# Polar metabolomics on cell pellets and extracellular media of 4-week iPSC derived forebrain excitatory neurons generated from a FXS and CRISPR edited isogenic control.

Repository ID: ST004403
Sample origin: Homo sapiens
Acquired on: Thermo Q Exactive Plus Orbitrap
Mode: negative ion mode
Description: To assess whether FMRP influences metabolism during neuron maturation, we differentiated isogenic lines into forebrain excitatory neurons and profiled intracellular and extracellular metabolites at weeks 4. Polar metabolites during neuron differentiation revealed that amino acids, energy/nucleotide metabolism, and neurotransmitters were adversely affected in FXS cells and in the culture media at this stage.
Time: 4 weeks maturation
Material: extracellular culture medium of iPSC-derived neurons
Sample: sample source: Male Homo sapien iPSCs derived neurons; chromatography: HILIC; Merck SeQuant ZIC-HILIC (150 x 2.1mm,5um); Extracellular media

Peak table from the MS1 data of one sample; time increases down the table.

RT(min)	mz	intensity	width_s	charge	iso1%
13.87	224.094	2.5e5	9	-	-
13.87	256.084	2.1e5	10	-	-
13.87	233.104	1.3e5	9	-	-
13.89	96.008	8.3e5	12	-	-
13.89	204.089	8.2e5	12	-	-
13.89	151.050	8.1e5	10	-	-
13.89	179.057	7.7e5	12	-	-
13.89	114.018	7.5e5	12	-	-
13.89	225.089	7.3e5	5	-	-
13.89	113.034	7.1e5	20	-	-
13.89	96.055	7.1e5	12	-	-
13.89	241.084	5.6e5	10	-	-
13.89	143.035	5.5e5	10	-	-
13.89	98.035	5.3e5	10	-	-
13.89	100.039	5.3e5	22	-	-
13.89	243.100	5.1e5	9	-	-
13.89	232.084	4.9e5	9	-	-
13.89	226.073	4.8e5	9	-	-
13.89	237.089	4.8e5	9	-	-
13.89	230.105	4.7e5	9	-	-
13.89	239.105	4.3e5	5	-	-
13.89	79.029	4.3e5	12	-	-
13.89	240.089	4.2e5	9	-	-
13.89	119.035	4.1e5	12	-	-
13.89	153.030	4.0e5	12	-	-
13.89	244.084	4.0e5	10	-	-
13.89	242.105	4.0e5	9	-	-
13.89	146.046	3.9e5	10	-	-
13.89	126.030	3.8e5	12	-	-
13.89	108.044	3.8e5	13	-	-
13.89	100.003	3.8e5	13	-	-
13.89	230.068	3.7e5	10	-	-
13.89	223.073	3.5e5	6	-	-
13.89	246.100	3.5e5	9	-	-
13.89	155.045	3.5e5	6	-	-
13.89	267.100	3.0e5	9	-	-
13.89	125.071	2.9e5	13	-	-
13.89	95.060	2.8e5	20	-	-
13.89	141.066	2.7e5	19	-	-
13.89	139.014	2.6e5	10	-	-
